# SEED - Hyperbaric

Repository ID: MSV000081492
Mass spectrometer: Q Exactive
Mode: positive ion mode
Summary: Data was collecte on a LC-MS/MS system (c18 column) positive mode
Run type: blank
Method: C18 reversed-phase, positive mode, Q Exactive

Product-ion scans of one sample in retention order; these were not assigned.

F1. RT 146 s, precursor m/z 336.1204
>33%: 90.977 336.121
8-33%: 158.964
<8%: 65.980 69.045 73.979 102.142 179.107 226.953 253.744

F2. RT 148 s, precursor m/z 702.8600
>33%: 90.977 158.964 226.952
8-33%: 362.926

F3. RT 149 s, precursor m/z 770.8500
>33%: 90.977 158.964 226.952
8-33%: 362.925
<8%: 430.911 762.066

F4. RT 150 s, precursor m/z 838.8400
>33%: 90.977 158.964 226.952
8-33%: 362.927 430.915
<8%: 64.978 294.937 462.812 542.957

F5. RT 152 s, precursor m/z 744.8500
>33%: 64.978 200.952 336.926
8-33%: 89.060 158.964 226.951
<8%: 90.976 133.086 285.219 404.914 458.100 506.534 563.412 648.838

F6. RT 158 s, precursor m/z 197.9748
>33%: 62.982 129.988
8-33%: 90.977

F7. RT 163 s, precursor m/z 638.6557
>33%: 310.309
8-33%: 309.326 311.313 327.336 593.600
<8%: 64.978

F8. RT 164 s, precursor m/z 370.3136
>33%: 136.042
8-33%: 91.057 95.016 118.032 370.313
<8%: 77.006 285.010

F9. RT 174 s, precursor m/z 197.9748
>33%: 62.982 129.988
8-33%: 90.977

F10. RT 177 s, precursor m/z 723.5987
>33%: 723.601
8-33%: 129.988
<8%: 59.050 125.067 359.184

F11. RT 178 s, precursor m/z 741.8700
>33%: 90.977 129.988 158.964 226.951 265.962
8-33%: 62.982 197.975 401.937
<8%: 50.906 157.888 344.363 704.673

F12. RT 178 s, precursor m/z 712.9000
>33%: 129.988 265.963
8-33%: 90.977 197.975 226.952 304.973
<8%: 62.982 85.004 166.827 236.987 365.291 587.633 645.478

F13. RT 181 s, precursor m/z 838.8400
>33%: 90.977 158.964 226.952
8-33%: 362.928
<8%: 81.001 93.992 453.750

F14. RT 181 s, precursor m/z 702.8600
>33%: 90.977 158.964 226.952
8-33%: 362.928
<8%: 294.939

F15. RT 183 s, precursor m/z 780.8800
>33%: 129.987 265.962 304.973
8-33%: 62.982 90.977 158.964 197.975 226.952 236.987
<8%: 91.930 130.878 150.815 193.907

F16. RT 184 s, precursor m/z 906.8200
>33%: 90.976 158.964 226.952
8-33%: 362.926
<8%: 88.037 149.125 163.887 302.867 305.958 386.180 430.913 478.309 598.623 629.300

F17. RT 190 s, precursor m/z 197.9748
>33%: 62.982 129.988
8-33%: 90.977
<8%: 91.054

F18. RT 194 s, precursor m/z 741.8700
>33%: 90.977 129.987 158.964 226.952 265.962
8-33%: 197.975
<8%: 163.175 211.020 211.833 408.377 414.819 535.415

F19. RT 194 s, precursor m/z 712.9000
>33%: 129.988 265.963
8-33%: 90.977 158.964 197.976 226.952 236.987 304.972
<8%: 62.982 183.893 246.302 589.132 666.873

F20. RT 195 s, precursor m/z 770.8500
>33%: 90.977 158.964 226.952
8-33%: 362.929
<8%: 80.982 119.020 155.060 586.027 620.126 623.823 727.779

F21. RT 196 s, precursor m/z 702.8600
>33%: 90.977 158.964 226.951
8-33%: 362.929
<8%: 152.954 294.939

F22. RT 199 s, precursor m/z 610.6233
>33%: 281.294 282.279 299.304 310.309
8-33%: 309.325 327.338 565.564
<8%: 283.281 311.316 393.152 494.603 545.443 566.567 599.758

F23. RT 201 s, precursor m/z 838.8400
>33%: 90.977 158.964 226.952
8-33%: 362.927
<8%: 56.031 131.920 241.282 263.807 272.861 353.886 379.948 396.173 413.700 554.577

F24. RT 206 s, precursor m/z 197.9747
>33%: 62.982 129.988
<8%: 90.977

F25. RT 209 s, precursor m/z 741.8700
>33%: 90.976 129.988 158.964 226.952 265.962
8-33%: 197.975
<8%: 62.982 97.033 204.114 262.104 326.342 348.180 401.940 471.732

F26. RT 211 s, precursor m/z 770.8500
>33%: 90.977 158.964 226.952
8-33%: 362.927
<8%: 100.092 116.111 430.913 629.830

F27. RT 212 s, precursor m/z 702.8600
>33%: 90.977 158.964 226.952
<8%: 294.937 362.925

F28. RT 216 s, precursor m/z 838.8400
>33%: 90.977 158.964 226.952
8-33%: 362.928
<8%: 94.025 204.957 222.033 227.955 430.914

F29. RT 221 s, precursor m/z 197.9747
>33%: 62.982 129.988
8-33%: 90.977

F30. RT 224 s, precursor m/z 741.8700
>33%: 90.977 129.988 158.964 226.952 265.962
8-33%: 197.975
<8%: 62.982 126.113 188.103 210.791 362.929 401.938 563.162

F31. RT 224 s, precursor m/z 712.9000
>33%: 129.988 265.962
8-33%: 90.977 197.974 226.951 236.985 304.973
<8%: 52.917 151.969 158.964 177.160 198.957 298.928 345.704

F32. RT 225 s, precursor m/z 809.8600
>33%: 90.977 129.988 158.964 226.952 265.962
8-33%: 197.976
<8%: 59.053

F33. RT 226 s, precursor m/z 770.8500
>33%: 90.977 158.964 226.952
8-33%: 362.927
<8%: 294.940

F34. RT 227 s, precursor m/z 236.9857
>33%: 62.982 129.988
8-33%: 113.060
<8%: 73.995 114.104 131.855

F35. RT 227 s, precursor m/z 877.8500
>33%: 90.977 129.988 158.964 226.952 265.962
8-33%: 197.974 401.936
<8%: 54.048 102.982 525.040

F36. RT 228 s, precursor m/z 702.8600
>33%: 90.977 158.964 226.952
8-33%: 362.927

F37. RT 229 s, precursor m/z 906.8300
>33%: 90.977 158.964 226.952
8-33%: 362.927 430.915
<8%: 53.064 85.877 163.936 395.815 422.026 580.698 628.669 710.955

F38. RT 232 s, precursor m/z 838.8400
>33%: 90.977 158.964 226.952
8-33%: 362.926 430.913
<8%: 575.695

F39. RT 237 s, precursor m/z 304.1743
>33%: 113.060 129.988
8-33%: 62.982
<8%: 90.977 151.969 236.986

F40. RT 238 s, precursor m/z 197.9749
>33%: 62.982 129.988
<8%: 90.977

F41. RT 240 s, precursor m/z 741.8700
>33%: 90.977 129.988 158.964 226.951 265.962
8-33%: 197.975
<8%: 62.982 181.829 255.007 284.305 342.967 362.927 488.571 643.715

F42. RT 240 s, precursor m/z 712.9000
>33%: 129.988 265.963
8-33%: 90.977 158.965 197.975 304.973
<8%: 51.000 62.982 168.065 174.851 226.953 404.763 406.196 559.002

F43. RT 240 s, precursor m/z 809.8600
>33%: 90.977 129.988 158.964 226.952 265.962
8-33%: 197.975
<8%: 62.982 129.864 215.177 362.924 401.937 539.572 583.555 733.394

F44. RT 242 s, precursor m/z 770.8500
>33%: 90.977 158.964 226.952
8-33%: 362.925
<8%: 294.938 430.915

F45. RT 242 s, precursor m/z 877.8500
>33%: 90.977 129.988 158.964 226.952 265.962
8-33%: 197.975 401.939 436.808
<8%: 50.986

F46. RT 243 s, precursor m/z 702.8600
>33%: 90.977 158.964 226.952
8-33%: 362.926
<8%: 294.939

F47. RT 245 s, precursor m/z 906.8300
>33%: 90.977 158.964 226.952
8-33%: 362.926
<8%: 430.918

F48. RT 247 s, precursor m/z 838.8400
>33%: 90.977 158.964 226.952
8-33%: 362.926
<8%: 294.939 430.915

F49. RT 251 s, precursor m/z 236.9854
>33%: 62.982 129.988
8-33%: 113.060
<8%: 63.966 80.080 133.974 184.107 218.868

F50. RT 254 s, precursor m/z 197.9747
>33%: 62.982 129.988
8-33%: 90.977

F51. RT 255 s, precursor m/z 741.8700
>33%: 90.977 129.988 158.964 226.951 265.962
8-33%: 197.975
<8%: 62.982 129.139 198.958 261.834 266.966 362.927 401.939 517.138

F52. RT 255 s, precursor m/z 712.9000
>33%: 129.988 265.963
8-33%: 62.982 90.977 158.964 197.975 226.952 304.971 476.232
<8%: 92.887 108.041 157.046 163.941 684.495

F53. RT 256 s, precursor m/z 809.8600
>33%: 90.976 129.988 158.964 226.952 265.962
8-33%: 197.974 401.937
<8%: 53.963 62.982 362.928 504.804 709.066

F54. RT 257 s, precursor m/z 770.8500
>33%: 90.977 158.964 226.952
8-33%: 362.927

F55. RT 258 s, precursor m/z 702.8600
>33%: 90.977 158.964 226.952
8-33%: 362.926
<8%: 294.938

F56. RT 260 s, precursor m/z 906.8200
>33%: 90.977 158.964 226.952
8-33%: 362.927
<8%: 73.053 144.171 231.907 275.779 294.938 311.868 420.707 430.911 459.288 784.584

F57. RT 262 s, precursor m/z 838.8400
>33%: 90.977 158.964 226.952
8-33%: 362.927
<8%: 203.791 226.972 430.914 551.211 611.928 621.865

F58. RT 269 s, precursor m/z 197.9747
>33%: 62.982 129.988
8-33%: 90.977

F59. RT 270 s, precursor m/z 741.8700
>33%: 90.977 129.988 158.964 226.952 265.962
8-33%: 197.975
<8%: 62.982 192.873 198.956 266.266 362.924 401.938 463.522

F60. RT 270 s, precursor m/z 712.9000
>33%: 129.988 265.962
8-33%: 90.977 158.964 197.975 304.973
<8%: 54.026 76.059 89.887 226.952 442.122 474.317 556.237

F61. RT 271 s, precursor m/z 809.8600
>33%: 90.977 129.988 158.964 226.951 265.962
8-33%: 197.975 401.937
<8%: 62.982 65.032 96.914 97.099 146.091 346.721 639.334

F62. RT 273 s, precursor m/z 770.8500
>33%: 90.977 158.964 226.952
8-33%: 362.927

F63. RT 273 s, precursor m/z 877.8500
>33%: 90.977 129.987 158.964 226.951 265.962
8-33%: 197.975 362.928 401.938
<8%: 116.089 193.911 426.169 438.812 497.361 666.691

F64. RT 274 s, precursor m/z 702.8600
>33%: 90.977 158.964 226.951
8-33%: 362.927
<8%: 294.937

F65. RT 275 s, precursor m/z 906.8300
>33%: 90.977 158.964 226.951
8-33%: 362.926 430.914
<8%: 53.893 53.895 294.937 345.157

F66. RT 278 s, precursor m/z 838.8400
>33%: 90.977 158.964 226.952
8-33%: 362.926 430.913
<8%: 294.937

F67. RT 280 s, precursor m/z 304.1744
>33%: 62.982 113.060 129.988
<8%: 151.969 169.979 236.985

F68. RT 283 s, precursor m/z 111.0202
>33%: 69.045 70.065 88.004 97.010
8-33%: 70.029

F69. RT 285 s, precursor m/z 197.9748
>33%: 62.982 129.988
8-33%: 90.977
<8%: 158.154

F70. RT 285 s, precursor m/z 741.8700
>33%: 90.977 129.988 158.964 226.952 265.962
8-33%: 197.974
<8%: 62.982 225.842 266.966 282.125 342.129 347.944 362.924 442.071

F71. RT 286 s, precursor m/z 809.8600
>33%: 90.977 129.988 158.964 226.952 265.962
8-33%: 197.975 401.937
<8%: 62.982 118.924 165.094 174.143 275.189 362.924 453.009

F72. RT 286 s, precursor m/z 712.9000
>33%: 129.988 265.963
8-33%: 197.976 304.972
<8%: 62.982 373.959 393.184 471.236 499.820 525.485 602.913

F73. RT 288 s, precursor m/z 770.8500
>33%: 90.977 158.964 226.952
8-33%: 362.926
<8%: 294.938

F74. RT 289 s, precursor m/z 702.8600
>33%: 90.977 158.964 226.952
8-33%: 362.927
<8%: 294.938

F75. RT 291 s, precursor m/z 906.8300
>33%: 90.977 158.964 226.952
8-33%: 430.912
<8%: 73.047 91.057 362.926

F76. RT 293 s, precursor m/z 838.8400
>33%: 90.977 158.964 226.952
8-33%: 362.925 430.912
<8%: 193.876 294.941

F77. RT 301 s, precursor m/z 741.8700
>33%: 90.977 129.988 158.964 226.952 265.962
8-33%: 197.974
<8%: 62.982 294.940 362.927 401.935 405.444 451.194

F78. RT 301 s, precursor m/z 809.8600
>33%: 90.976 129.988 158.964 226.952 265.962
8-33%: 197.975
<8%: 62.905 96.062 424.960 746.463

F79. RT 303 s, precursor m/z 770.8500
>33%: 90.977 158.964 226.952
8-33%: 362.926
<8%: 294.940 430.916

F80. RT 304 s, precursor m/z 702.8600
>33%: 90.977 158.964 226.952
8-33%: 362.926
<8%: 294.939

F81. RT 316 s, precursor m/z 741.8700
>33%: 90.977 129.988 158.964 226.952 265.962
8-33%: 62.982 197.975
<8%: 104.081 148.073 222.940 331.942 338.326 401.937

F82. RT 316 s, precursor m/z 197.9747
>33%: 62.982 129.988
8-33%: 90.977
<8%: 184.790

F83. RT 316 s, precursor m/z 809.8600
>33%: 90.977 129.987 158.964 226.952 265.962
8-33%: 197.975 469.923
<8%: 62.982 82.109 264.060 324.939 398.201 401.942

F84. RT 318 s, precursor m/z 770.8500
>33%: 90.977 158.964 226.952
8-33%: 362.926
<8%: 430.913

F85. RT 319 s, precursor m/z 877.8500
>33%: 129.987 158.964 226.952 265.962
8-33%: 90.977 197.973 401.934 483.496
<8%: 94.109 130.095 381.663 415.436 521.065

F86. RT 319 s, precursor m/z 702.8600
>33%: 90.977 158.964 226.952
8-33%: 362.927
<8%: 294.939

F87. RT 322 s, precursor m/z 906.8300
>33%: 90.977 158.964 226.952
8-33%: 362.926 430.913
<8%: 346.415 400.687 425.284 473.289 494.871 494.943 528.143 551.562 573.529

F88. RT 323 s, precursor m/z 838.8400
>33%: 90.977 158.964 226.952
8-33%: 362.928 430.914
<8%: 795.678

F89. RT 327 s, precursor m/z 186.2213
>33%: 121.966 186.222
<8%: 50.031 60.045 69.877 88.021 118.968 119.976 144.983

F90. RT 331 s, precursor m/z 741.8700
>33%: 90.977 129.988 158.964 226.952 265.962
8-33%: 62.982 197.975
<8%: 263.088 362.926 439.825 592.321 721.188

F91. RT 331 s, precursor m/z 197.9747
>33%: 62.982 129.987
<8%: 90.977 131.078 181.065 189.792
